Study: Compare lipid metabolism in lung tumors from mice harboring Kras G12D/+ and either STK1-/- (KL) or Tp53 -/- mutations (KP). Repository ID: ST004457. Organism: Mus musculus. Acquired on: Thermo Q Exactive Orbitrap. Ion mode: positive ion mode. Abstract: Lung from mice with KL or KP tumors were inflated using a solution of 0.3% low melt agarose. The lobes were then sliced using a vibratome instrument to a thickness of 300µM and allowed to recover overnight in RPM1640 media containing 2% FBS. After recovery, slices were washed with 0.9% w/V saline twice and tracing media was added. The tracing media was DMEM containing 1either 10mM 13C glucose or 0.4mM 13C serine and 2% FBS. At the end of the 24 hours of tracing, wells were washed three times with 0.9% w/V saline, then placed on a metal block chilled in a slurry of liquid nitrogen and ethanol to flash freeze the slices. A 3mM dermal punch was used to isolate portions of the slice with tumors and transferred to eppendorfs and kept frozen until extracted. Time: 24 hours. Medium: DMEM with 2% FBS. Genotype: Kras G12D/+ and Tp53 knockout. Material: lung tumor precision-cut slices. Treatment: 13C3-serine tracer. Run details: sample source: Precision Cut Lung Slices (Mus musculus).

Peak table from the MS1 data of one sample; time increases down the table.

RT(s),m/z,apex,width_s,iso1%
723,603.535,7.2e5,9,-
723,1490.059,7.1e5,6,-
724,820.585,6.0e6,4,52
724,1548.140,1.6e6,2,94
724,863.789,1.5e6,7,-
724,1577.165,8.3e5,3,-
724,847.757,7.4e5,6,-
724,1574.153,2.7e6,3,87
724,1336.855,7.7e5,3,-
724,824.616,6.1e5,3,-
725,1480.131,4.1e6,5,88
725,728.603,1.8e6,5,-
725,1476.097,6.0e6,4,95
725,1408.074,4.1e6,4,77
725,1465.169,4.0e6,4,85
725,772.524,2.1e6,8,-
725,752.557,1.6e6,3,-
726,1466.116,4.9e6,7,97
726,676.528,2.1e6,5,56
726,778.536,2.1e6,8,-
726,1532.105,1.2e6,4,110
726,1440.099,1.3e6,7,112
727,725.002,1.8e6,6,-
727,744.327,1.6e6,7,-
727,1411.089,1.2e6,3,-
727,746.060,9.2e5,3,-
728,1496.048,2.0e6,5,113
728,610.183,1.7e6,4,-
729,1426.085,2.6e6,3,100
729,724.995,1.7e6,5,-
729,744.335,1.7e6,3,-
729,1532.149,1.6e6,4,-
729,1514.097,1.4e6,4,125
729,1438.122,1.7e6,5,88
729,770.510,1.6e6,8,-
729,794.625,1.5e6,5,-
729,1489.104,1.1e6,3,-
730,797.588,4.5e6,7,-
731,754.538,5.9e6,6,45
731,1506.147,3.4e6,5,90
731,1416.044,2.1e6,5,84
731,1533.148,1.7e6,5,-
731,1490.097,4.5e6,4,92
731,1480.071,1.2e6,5,87
731,551.504,1.2e6,9,-
731,1559.164,9.5e5,4,-
732,816.590,3.6e6,5,52
732,1466.057,1.1e6,10,-
732,1507.093,9.9e5,8,-
732,607.509,9.0e5,8,-
732,1467.103,2.0e6,3,-
732,1534.161,1.7e6,3,-
732,731.542,1.6e6,5,-
732,502.293,8.5e5,5,-
733,583.508,6.1e6,5,42
733,746.509,5.3e6,6,47
733,1511.162,1.4e6,4,-
733,1550.150,1.2e6,8,116
733,707.518,1.0e6,4,-
733,1456.072,9.4e5,2,-
733,973.795,8.1e5,3,-
733,1479.154,4.9e6,4,54
733,1508.106,4.7e6,6,78
733,1552.169,3.9e6,7,-
733,861.669,2.5e6,6,53
733,1536.172,1.9e6,4,98
733,1498.060,1.9e6,8,82
733,1401.051,8.2e5,3,-
734,730.538,3.1e6,6,-
734,669.334,1.8e6,5,37
734,571.579,5.6e6,6,35
734,722.511,1.9e6,6,-
734,704.579,8.1e5,5,-
735,586.527,1.1e6,7,-
735,765.600,1.1e6,7,-
735,1500.084,1.1e6,7,-
735,559.508,9.9e5,8,-
735,1533.169,6.8e5,5,-
735,1427.064,2.7e6,6,79
735,1534.120,1.7e6,16,116
735,1499.164,1.2e6,4,-
735,1506.090,1.2e6,7,-
736,1553.173,4.1e6,7,-
736,822.601,1.8e6,7,-
736,1418.057,1.6e6,9,110
736,1579.187,1.3e6,6,-
736,1442.059,4.4e6,6,97
736,1464.127,1.5e6,5,-
736,564.535,1.2e6,7,-
736,547.528,8.8e5,4,-
736,770.873,8.6e5,8,-
736,819.632,6.4e5,8,-
737,577.519,3.7e6,8,47
737,585.524,2.6e6,7,-
737,546.525,1.5e6,6,-
737,1467.063,1.0e6,4,-
737,1454.083,9.8e5,3,-
737,764.596,5.9e6,7,-
737,1476.074,3.2e6,7,69
737,1436.067,2.3e6,4,101
737,866.799,8.6e5,13,-
737,823.604,8.3e5,6,-
737,1490.138,7.5e5,5,-
738,1463.121,3.2e6,6,-
738,1468.075,3.2e6,5,67
738,1452.104,2.7e6,4,110
738,791.579,1.9e6,5,-
738,1492.131,1.5e6,7,141
738,1420.071,1.4e6,6,59
738,798.541,1.4e6,7,-
738,708.545,8.6e5,9,-
738,609.524,8.1e5,4,-
738,585.504,6.2e5,7,-
738,556.494,1.7e6,5,34
738,1501.090,1.3e6,5,-
738,1578.184,1.2e6,10,-
738,773.528,1.0e6,6,-
738,561.524,8.1e5,5,-
739,1508.163,2.7e6,6,124
739,863.790,1.3e6,8,-
739,1501.139,8.0e5,8,-
739,728.603,5.7e5,7,-
739,1554.183,4.5e6,7,79
739,741.526,2.5e6,17,-
739,688.527,2.4e6,6,57
739,1513.138,2.0e6,9,-
739,521.456,1.9e6,5,47
739,828.783,1.3e6,7,-
739,1537.139,1.2e6,8,-
739,522.524,8.4e5,3,-
739,908.798,6.7e5,9,-
739,867.802,5.4e5,7,-
740,956.807,1.5e6,11,-
740,1482.145,1.3e6,12,122
740,875.771,4.8e6,11,-
740,730.574,3.8e6,8,43
740,870.658,8.1e5,3,-
740,832.775,7.1e5,9,-
740,1473.108,6.2e5,4,-
741,733.595,2.1e6,5,-
741,862.785,1.7e6,16,-
741,704.578,1.0e6,6,-
741,1586.152,1.0e6,4,61
741,704.524,8.2e5,6,-
741,825.774,7.5e5,7,-
741,819.592,7.3e5,4,-
741,974.796,6.7e5,4,-
741,611.540,5.6e5,3,-
742,1594.179,5.5e6,4,107
742,1552.127,2.9e6,4,108
742,802.626,2.0e6,5,-
742,1563.210,1.9e6,5,96
742,865.795,1.7e6,12,-
742,827.781,1.7e6,10,-
742,957.810,1.2e6,15,48
742,1626.148,1.2e6,3,101
742,975.821,1.2e6,8,-
742,704.559,1.1e6,5,-
742,815.777,1.1e6,9,-
742,927.814,8.9e5,8,-
742,1668.196,8.7e5,2,109
742,850.786,7.8e5,12,-
742,691.546,7.7e5,9,-
742,1132.771,6.0e5,4,-
742,864.792,5.9e5,5,-
742,781.557,5.5e5,9,-
742,1628.199,5.5e5,2,104
742,1568.163,4.2e6,5,89
742,798.600,3.3e6,6,53
742,906.791,3.0e6,10,-
742,630.509,2.7e6,6,59
742,856.582,2.2e6,4,46
742,1516.075,2.1e6,4,78
742,740.550,1.3e6,4,-
742,1542.089,1.0e6,5,98
742,1537.193,1.0e6,7,128
742,1563.157,9.1e5,7,-
742,889.804,8.6e5,5,77
742,978.848,8.6e5,7,-
742,1558.120,8.2e5,5,127
742,863.826,6.6e5,5,-
743,732.590,4.2e6,6,-
743,814.535,2.9e6,3,51
743,804.592,2.0e6,5,52
743,1526.113,1.8e6,4,121
743,680.525,1.2e6,5,54
743,1604.201,1.2e6,5,97
743,1589.225,9.8e5,5,123
743,605.550,9.4e5,14,-
743,800.559,9.0e5,4,-
743,910.632,8.2e5,5,-
743,888.802,7.7e5,6,-
743,828.611,6.6e5,5,-
743,1452.074,6.1e5,4,-
743,745.621,5.9e6,5,52
743,813.770,4.2e6,20,-
743,1518.088,2.9e6,6,76
743,651.535,2.6e6,4,47
743,1584.100,2.4e6,3,92
743,1549.188,1.5e6,8,-
